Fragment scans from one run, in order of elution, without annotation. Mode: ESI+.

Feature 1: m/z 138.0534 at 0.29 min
mz,intensity
84.0466,1
84.0800,1
93.0462,1
94.0675,1
95.0624,1
111.0567,1
114.0863,1
119.0621,1
121.0397,7
122.0270,1
130.0556,1
136.0314,1
138.0540,100

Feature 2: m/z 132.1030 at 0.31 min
mz,intensity
86.0986,100
132.1031,100

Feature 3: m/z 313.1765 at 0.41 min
mz,intensity
123.0475,12
132.1038,22
136.0776,30
137.0809,4
147.0430,6
156.0787,4
165.0543,48
169.1326,5
170.0555,4
182.0813,100
183.0853,8
297.1247,4
311.1053,4
311.1328,5

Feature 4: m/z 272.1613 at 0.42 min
mz,intensity
86.1016,13
87.0605,11
116.0721,21
123.0431,11
127.0852,43
129.0637,12
132.1057,14
133.0341,11
155.0771,63
166.0865,14
205.9837,11
215.1432,28
250.0381,18
272.1604,100

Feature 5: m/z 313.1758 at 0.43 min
mz,intensity
86.0972,11
123.0462,9
132.1023,33
136.0773,43
137.0805,6
150.0596,6
165.0550,47
182.0827,100
183.0847,11
217.1160,5
247.2422,6
276.1446,5
311.1300,6
311.3064,6

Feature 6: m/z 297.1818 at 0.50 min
mz,intensity
86.0977,5
120.0812,63
121.0853,5
132.1042,30
166.0872,100
167.0882,11

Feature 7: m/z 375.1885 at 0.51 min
mz,intensity
117.0528,15
117.0709,15
127.0497,16
129.1092,11
132.1012,100
133.1049,18
152.0568,18
183.1159,13
201.1243,32
227.0479,15
245.0687,12
339.2886,18
355.1946,11
373.2251,26

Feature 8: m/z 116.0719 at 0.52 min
mz,intensity
88.0746,10
116.0718,100

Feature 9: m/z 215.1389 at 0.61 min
mz,intensity
84.0823,10
86.0982,18
87.0607,9
116.0097,12
129.1007,10
132.1026,9
132.9529,9
141.0273,8
151.0380,10
156.0810,12
169.1287,10
179.0980,11
206.0618,8
215.1367,100

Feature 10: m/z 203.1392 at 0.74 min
mz,intensity
84.0823,10
86.0987,46
88.0768,7
95.0514,12
125.0528,10
130.0863,16
131.9814,7
132.1009,9
138.0571,10
157.1318,11
174.0660,8
187.0674,8
194.1221,8
203.1373,100

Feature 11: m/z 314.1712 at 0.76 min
mz,intensity
86.1005,25
126.1055,14
136.0713,16
166.0915,17
170.0222,19
217.1178,81
224.0300,21
266.1102,20
288.0323,17
294.1123,14
312.1293,16
312.1491,17
312.2977,14
314.1693,100

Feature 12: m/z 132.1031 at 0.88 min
mz,intensity
84.9620,7
86.0986,86
88.1050,4
102.9762,4
103.0556,39
104.0570,5
120.0270,4
132.1029,100

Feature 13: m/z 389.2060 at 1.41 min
mz,intensity
86.0977,26
101.0750,21
130.0489,50
147.0783,100
157.0948,22
204.0966,27
219.1398,24
225.1235,50
261.0156,26
274.1026,29
370.2140,41
371.1943,53
372.1987,36
389.2055,51

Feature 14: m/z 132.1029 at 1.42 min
mz,intensity
84.9613,7
86.0991,57
90.0567,5
95.0521,7
97.9444,3
103.0557,33
120.0279,6
127.0491,8
132.1034,100

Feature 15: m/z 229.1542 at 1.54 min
mz,intensity
81.0452,2
86.0996,6
111.9657,3
116.0705,3
129.1026,4
153.0198,3
157.1069,2
158.1354,2
173.0813,3
183.1499,3
193.1507,2
205.0144,3
208.0915,4
229.1536,100

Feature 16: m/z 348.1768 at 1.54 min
mz,intensity
86.0991,94
159.0780,45
173.1284,36
175.1136,28
183.1137,36
185.1645,44
201.1216,77
228.1338,38
229.1198,100
230.1193,30
231.0985,64
235.0958,32
330.1598,54
348.1807,72

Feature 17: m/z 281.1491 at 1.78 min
mz,intensity
87.0574,10
120.0801,42
136.0760,100
137.0797,16
175.0887,21
177.1036,16
182.0816,11
200.0713,20
205.0958,14
221.0919,14
234.1263,9
246.0765,11
264.1238,9
281.1476,91

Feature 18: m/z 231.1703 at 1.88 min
mz,intensity
86.0985,91
87.1016,5
185.1662,8
231.1693,100

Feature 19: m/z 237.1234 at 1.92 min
mz,intensity
86.0980,17
120.0830,73
121.0843,11
129.1015,16
130.0705,6
131.0493,8
147.1132,10
157.0972,8
166.0866,100
167.0848,7
191.1160,12
209.1391,7
219.1248,10
237.1212,92

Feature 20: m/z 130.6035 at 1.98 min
mz,intensity
84.0454,4
84.0836,50
84.9513,5
85.0879,5
86.0983,100
95.0506,5

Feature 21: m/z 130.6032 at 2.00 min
mz,intensity
84.0832,61
86.0984,100
103.0520,6

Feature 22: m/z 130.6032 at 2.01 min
mz,intensity
82.0635,5
84.0436,5
84.0834,70
85.0871,5
86.0994,100
87.1019,10
108.1028,5
112.0784,7

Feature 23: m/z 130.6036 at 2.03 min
mz,intensity
84.0825,53
85.0859,9
86.0988,100
111.9720,4
116.0760,4
120.0294,4

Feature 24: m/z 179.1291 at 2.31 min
mz,intensity
84.0437,8
84.0834,41
84.8651,8
86.0991,100
101.1078,15
129.1024,20
130.0864,22
147.1118,70
163.1006,8
170.0600,8
171.1357,7
172.1232,17
175.1200,16
179.1298,72

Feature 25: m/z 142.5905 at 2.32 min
mz,intensity
83.0431,12
84.0826,90
86.0983,32
93.0677,16
98.0625,12
110.0727,100
110.9608,22
111.0740,18
120.0275,15
125.0596,20
131.9763,9
134.0751,48
138.0673,26

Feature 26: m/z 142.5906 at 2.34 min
mz,intensity
83.0642,7
84.0495,10
84.0829,34
86.1002,7
87.0605,7
110.0720,100
111.0739,11
113.9687,15
115.0572,6
125.0617,6
129.1183,6
130.0891,18
134.0787,35
135.0782,6

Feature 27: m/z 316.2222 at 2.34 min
mz,intensity
86.0982,58
110.0743,23
116.0724,100
129.1039,23
132.1017,26
143.1195,27
159.1139,50
171.1495,63
173.1301,97
187.1059,46
199.1451,64
201.1231,47
227.1730,54
316.2204,58

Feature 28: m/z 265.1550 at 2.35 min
mz,intensity
83.0633,10
86.0988,31
87.0580,10
102.0583,9
110.0747,15
116.0697,31
117.0752,14
120.0829,100
121.0852,10
129.1078,15
166.0858,33
187.1073,10
263.1386,13
265.1537,80

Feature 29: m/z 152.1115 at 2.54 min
mz,intensity
84.0832,61
85.0845,5
93.0463,6
93.0692,6
100.0778,7
102.0934,6
110.0775,5
112.0880,14
119.0657,10
126.1031,4
128.0216,5
138.1113,5
146.9906,6
152.1110,100

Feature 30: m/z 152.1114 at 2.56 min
mz,intensity
84.0825,41
86.1001,5
88.0787,3
106.1147,6
113.0899,5
116.0697,4
121.0090,7
128.9882,5
129.1016,3
144.0880,5
147.1119,3
152.1116,100

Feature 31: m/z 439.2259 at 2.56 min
mz,intensity
86.0978,14
110.0725,14
127.0885,12
129.1030,11
171.1123,24
183.1495,10
199.1088,11
213.1236,23
215.1383,20
230.1142,16
354.1721,100
354.6761,22
437.2421,13
439.2262,24

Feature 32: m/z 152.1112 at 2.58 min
mz,intensity
84.0817,51
85.0873,9
86.0756,7
100.0795,10
111.9699,6
115.0901,7
122.1078,15
129.1026,13
129.1375,7
130.0894,25
144.0995,26
147.1142,7
147.9693,12
152.1108,100

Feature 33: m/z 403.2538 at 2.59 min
mz,intensity
86.0985,70
116.0697,34
129.1023,40
143.1180,100
159.0914,35
171.1141,44
215.1395,32
232.1302,47
233.1492,70
263.1387,54
284.1971,77
401.2336,31
401.7225,34
403.2522,69

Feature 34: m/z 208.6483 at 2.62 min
mz,intensity
84.0827,37
86.0984,100
110.0699,28
120.0821,60
129.1042,91
130.0882,44
147.1138,33
157.0965,26
175.1168,28
180.1370,22
183.1494,21
197.1661,28
200.1212,26
207.1157,28

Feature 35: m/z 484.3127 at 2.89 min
mz,intensity
86.0986,7
127.0888,21
129.1046,6
155.0825,33
185.1680,13
213.1607,6
215.1391,33
226.1522,8
272.1615,43
273.1622,6
481.2788,7
481.7375,6
482.2967,15
484.3114,100

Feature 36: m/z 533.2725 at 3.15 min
mz,intensity
86.0992,45
87.0595,26
120.0827,43
129.1026,42
157.0989,35
234.1246,33
263.1395,37
271.1392,55
390.2129,42
418.2059,100
530.3161,36
531.2523,25
531.3024,40
533.2759,70

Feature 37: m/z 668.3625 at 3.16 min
mz,intensity
86.0982,13
184.1080,12
185.0964,8
201.1201,11
212.1032,33
229.1539,75
309.1471,12
343.1953,12
397.1854,9
440.2509,61
441.2481,16
666.3024,12
666.4322,9
668.3617,100

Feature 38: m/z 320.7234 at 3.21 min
mz,intensity
84.0828,16
86.0987,33
110.0734,17
120.0827,21
143.1184,100
147.1122,16
148.0585,11
171.1140,41
194.1143,13
222.1050,12
244.1658,70
285.2001,14
319.1723,28
320.7236,25

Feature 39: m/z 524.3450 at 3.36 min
mz,intensity
116.0723,25
120.0823,25
136.0777,31
169.1333,70
185.1647,23
197.1277,88
213.1608,28
215.1395,18
233.1286,28
310.2132,32
312.1909,85
409.2825,50
522.2712,19
524.3422,100

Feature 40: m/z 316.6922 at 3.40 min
mz,intensity
84.0834,26
102.0562,27
120.0822,100
129.1020,89
130.0513,65
132.0841,20
147.0777,58
159.0910,26
181.1352,19
197.1625,17
242.1907,27
243.1831,16
294.1424,26
307.6854,17

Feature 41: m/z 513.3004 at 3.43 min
mz,intensity
86.0982,9
116.0722,5
120.0819,6
126.0214,8
159.0882,8
167.0813,6
173.0922,6
215.1391,8
370.2715,9
388.2851,7
495.2824,10
496.2875,8
511.7843,6
513.3002,100

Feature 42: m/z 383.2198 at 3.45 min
mz,intensity
86.0990,44
104.0561,77
120.0833,54
129.0691,27
129.1040,49
130.0882,37
159.0910,32
180.0991,40
199.1819,26
229.1218,34
235.1164,27
246.1818,27
261.1606,36
383.2202,100

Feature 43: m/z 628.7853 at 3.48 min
mz,intensity
105.0674,10
147.1142,9
188.1026,6
199.0737,7
216.1007,27
217.1332,18
244.0968,8
245.1348,7
278.1534,10
298.2141,10
411.2925,7
522.2774,15
626.8337,11
628.7852,100

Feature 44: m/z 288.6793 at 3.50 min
mz,intensity
83.0625,18
84.0828,14
86.0983,48
102.0389,11
110.0727,80
116.0724,100
120.0799,11
129.1056,11
142.0061,10
178.1443,10
199.1418,15
217.1488,18
223.1552,20
251.1516,68

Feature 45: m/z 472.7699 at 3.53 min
mz,intensity
86.0988,100
110.0746,23
120.0816,38
136.0801,19
143.1172,20
169.1341,31
201.1213,22
215.1390,30
229.1538,66
318.1741,18
428.2604,59
429.2630,19
466.1985,19
472.7726,88

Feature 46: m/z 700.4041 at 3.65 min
mz,intensity
129.1026,17
169.1364,34
183.1569,16
196.1432,22
197.1305,22
214.1553,18
215.1375,20
245.1269,23
583.3510,25
584.3362,18
601.3300,25
697.4501,23
698.4073,99
700.3986,100

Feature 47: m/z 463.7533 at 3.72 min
mz,intensity
86.0983,21
120.0817,10
129.1047,11
157.1360,7
169.1336,8
185.1284,6
197.1276,8
227.1024,8
245.1145,100
246.1133,7
390.2262,5
441.2564,5
455.2603,10
461.2798,5

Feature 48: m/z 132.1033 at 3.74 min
mz,intensity
82.0687,12
86.0988,82
90.9486,4
104.0128,11
113.9691,11
122.0249,9
132.1021,100

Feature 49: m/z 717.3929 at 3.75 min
mz,intensity
86.0995,13
159.0901,15
171.1131,28
197.1305,31
229.1552,15
272.1609,35
299.1643,17
419.2228,14
446.2408,24
536.2417,20
714.4042,26
715.3168,17
715.4009,16
717.3969,100

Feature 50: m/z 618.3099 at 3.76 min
mz,intensity
148.0049,41
201.1266,17
229.1524,22
395.2580,23
396.2529,18
484.2473,32
502.2595,25
518.2585,33
520.2707,100
521.2736,26
536.2652,46
537.2609,22
538.2865,16
618.3055,45

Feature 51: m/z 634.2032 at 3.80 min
mz,intensity
86.0993,5
500.2119,14
518.2271,10
520.2667,6
534.2180,4
536.2351,100
537.2397,26
538.2351,15
554.2479,13
555.2443,5
631.3632,6

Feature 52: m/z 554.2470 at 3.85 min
mz,intensity
86.0980,3
126.0232,2
213.1609,2
337.2483,3
355.2649,2
462.2676,6
480.2821,5
500.2194,9
518.2238,10
520.2193,3
536.2335,25
537.2375,10
552.2321,2
554.2459,100

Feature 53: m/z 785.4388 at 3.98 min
mz,intensity
126.0230,48
148.0054,20
159.1166,16
337.2537,21
355.2665,16
462.2680,52
463.2579,15
480.2763,100
481.2825,41
498.2882,25
502.2580,19
520.2678,36
538.2816,47
539.2843,23

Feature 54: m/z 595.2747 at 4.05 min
mz,intensity
183.1539,6
462.2668,13
500.2136,6
505.8106,7
518.2231,11
536.2373,29
537.2322,11
552.2228,6
554.2457,100
555.2467,20
556.2435,9
572.2587,49
573.2648,16
593.3118,6

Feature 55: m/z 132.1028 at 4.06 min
mz,intensity
86.0980,100
122.0263,8
127.0014,7
132.1030,50

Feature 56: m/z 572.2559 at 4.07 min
mz,intensity
169.1309,34
197.1297,39
215.1395,29
245.1277,21
376.2205,34
473.2767,97
480.2690,24
482.1431,24
516.1779,22
534.2052,30
552.2143,93
553.2166,33
554.2379,51
570.2283,100

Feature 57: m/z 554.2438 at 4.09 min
mz,intensity
516.2080,5
517.2100,4
534.2207,26
535.2167,5
536.2327,11
537.2380,4
552.2311,100
554.2408,42

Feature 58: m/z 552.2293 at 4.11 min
mz,intensity
159.1191,2
187.1116,1
197.1292,1
284.0445,2
486.2465,1
516.2123,6
517.2154,2
526.7978,1
534.2163,12
534.5217,1
535.2238,7
536.2363,6
549.2817,1
552.2304,100

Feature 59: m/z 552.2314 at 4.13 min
mz,intensity
164.0372,2
169.0984,2
217.9800,2
358.1031,2
480.1885,1
496.2874,2
516.2059,5
517.2260,2
518.2145,4
518.2621,2
534.2198,22
535.2147,4
536.2330,7
552.2292,100

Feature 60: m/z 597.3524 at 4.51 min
mz,intensity
86.0983,39
116.0705,97
226.1184,31
227.1042,28
244.1316,28
298.1736,32
397.2454,53
475.7880,66
476.2913,28
496.3122,100
539.8197,39
554.2449,38
572.2549,60
595.3520,31

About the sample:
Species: Mus musculus
MS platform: maXis
Genotype: Cd8a knockout
Material: feces
Time: 11 months
Treatment: high-fat diet
Extract: ethanol-water (9:1)
Health: SI, NASH, obese, CD8KO
Antibiotics: none
Method: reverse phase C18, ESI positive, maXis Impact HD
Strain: C57Bl/6
Title: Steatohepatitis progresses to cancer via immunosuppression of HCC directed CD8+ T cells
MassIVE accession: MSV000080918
